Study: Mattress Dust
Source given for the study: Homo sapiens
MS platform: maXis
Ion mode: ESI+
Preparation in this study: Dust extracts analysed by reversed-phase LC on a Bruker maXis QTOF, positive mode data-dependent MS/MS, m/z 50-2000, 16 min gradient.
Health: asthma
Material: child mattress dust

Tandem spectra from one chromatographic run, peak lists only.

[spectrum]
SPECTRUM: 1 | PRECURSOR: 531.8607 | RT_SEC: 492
mz           height
-------------------------
133.086      0.74
144.075      0.73
166.088      0.75
177.113      1.00
188.103      0.33
221.138      0.38
289.159      0.37
291.234      0.26
333.185      0.41
334.196      0.27
377.215      0.71
419.224      0.26
421.243      0.32
525.286      0.35
529.366      0.44

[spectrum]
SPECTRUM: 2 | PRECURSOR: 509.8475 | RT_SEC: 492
mz           height
-------------------------
133.085      0.06
142.062      0.02
144.076      0.04
155.067      0.02
166.090      0.02
171.063      0.02
177.113      0.05
199.089      0.02
221.136      0.02
289.163      0.03
333.188      0.05
334.192      0.01
377.216      0.04
381.190      0.01
421.218      0.02
487.300      0.02
507.328      1.00
508.332      0.43

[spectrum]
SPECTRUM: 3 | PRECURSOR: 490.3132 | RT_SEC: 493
mz           height
-------------------------
102.066      0.01
133.087      0.02
144.076      0.02
177.111      0.02
188.101      0.01
221.137      0.01
289.159      0.02
331.172      0.01
333.188      0.03
375.195      0.01
377.212      0.02
399.263      0.01
419.223      0.01
487.301      0.03
487.356      0.01
487.803      0.03
488.366      0.01
490.311      1.00

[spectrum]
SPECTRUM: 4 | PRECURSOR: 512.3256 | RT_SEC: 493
mz           height
-------------------------
133.085      0.02
144.076      0.02
166.089      0.02
177.108      0.03
221.136      0.01
289.159      0.01
333.188      0.02
375.193      0.01
377.215      0.02
383.184      0.01
386.263      0.01
481.262      0.01
509.329      0.06
509.814      0.03
510.325      0.02
512.323      1.00

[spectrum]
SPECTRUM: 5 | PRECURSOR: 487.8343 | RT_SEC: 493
mz           height
-------------------------
133.085      0.61
144.075      0.70
166.091      0.30
177.112      0.82
188.102      0.27
221.138      0.31
233.069      0.19
247.202      0.18
277.095      0.19
289.163      0.50
333.189      1.00
375.200      0.30
377.213      0.33
385.255      0.18
419.223      0.19
465.290      0.24
481.262      0.20
485.340      0.20

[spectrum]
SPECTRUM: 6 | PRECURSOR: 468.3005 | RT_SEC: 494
mz           height
-------------------------
133.084      0.02
144.077      0.01
177.112      0.02
221.135      0.01
233.070      0.01
289.161      0.02
333.187      0.02
334.190      0.01
377.216      0.02
385.255      0.01
419.223      0.01
421.239      0.01
463.244      0.01
465.292      0.05
465.788      0.03
466.294      0.02
466.784      0.01
468.297      1.00

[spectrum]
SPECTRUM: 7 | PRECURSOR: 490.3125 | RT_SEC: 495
mz           height
-------------------------
133.084      0.04
144.075      0.05
166.088      0.02
177.112      0.02
189.044      0.01
227.106      0.01
277.095      0.02
331.173      0.02
333.190      0.03
377.207      0.02
391.197      0.01
487.304      0.03
487.360      0.08
487.807      0.04
488.310      0.02
488.361      0.05
488.801      0.01
490.309      1.00

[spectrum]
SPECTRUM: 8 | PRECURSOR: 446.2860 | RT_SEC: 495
mz           height
-------------------------
133.086      0.02
144.075      0.01
177.110      0.01
189.045      0.01
233.067      0.01
277.094      0.01
289.162      0.02
331.170      0.01
334.194      0.01
347.165      0.01
377.214      0.01
443.274      0.04
443.338      0.01
443.776      0.03
444.277      0.03
444.333      0.02
444.785      0.01
446.285      1.00

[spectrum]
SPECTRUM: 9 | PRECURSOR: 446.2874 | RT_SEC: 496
mz           height
-------------------------
133.087      0.02
144.075      0.01
177.112      0.02
189.041      0.02
207.054      0.02
233.068      0.01
282.276      0.01
289.165      0.01
333.186      0.02
399.276      0.01
421.759      0.01
443.273      0.03
443.330      0.03
443.775      0.04
444.277      0.02
444.337      0.03
444.782      0.02
446.284      1.00

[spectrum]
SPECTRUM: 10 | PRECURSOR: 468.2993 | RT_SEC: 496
mz           height
-------------------------
133.088      0.02
144.077      0.02
166.090      0.02
177.111      0.04
221.137      0.02
331.170      0.03
377.211      0.02
465.302      0.06
465.790      0.04
466.297      0.05
468.298      1.00

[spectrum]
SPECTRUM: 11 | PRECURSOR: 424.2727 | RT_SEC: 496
mz           height
-------------------------
133.086      0.04
189.049      0.04
207.056      0.03
233.069      0.03
234.073      0.02
251.078      0.03
309.279      0.12
322.307      0.03
339.226      0.02
365.153      0.02
383.176      0.04
385.184      0.02
399.736      0.03
421.259      0.06
421.763      0.08
422.263      0.11
422.765      0.03
424.272      1.00

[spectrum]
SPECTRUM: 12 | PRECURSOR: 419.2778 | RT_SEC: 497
mz           height
-------------------------
133.086      0.02
145.017      0.01
189.043      0.02
207.052      0.02
233.068      0.03
251.078      0.02
277.096      0.02
289.188      0.01
293.133      0.06
297.278      0.05
298.279      0.03
299.283      0.01
321.117      0.02
365.146      0.02
399.247      0.04
399.752      0.02
409.174      0.02
419.276      1.00
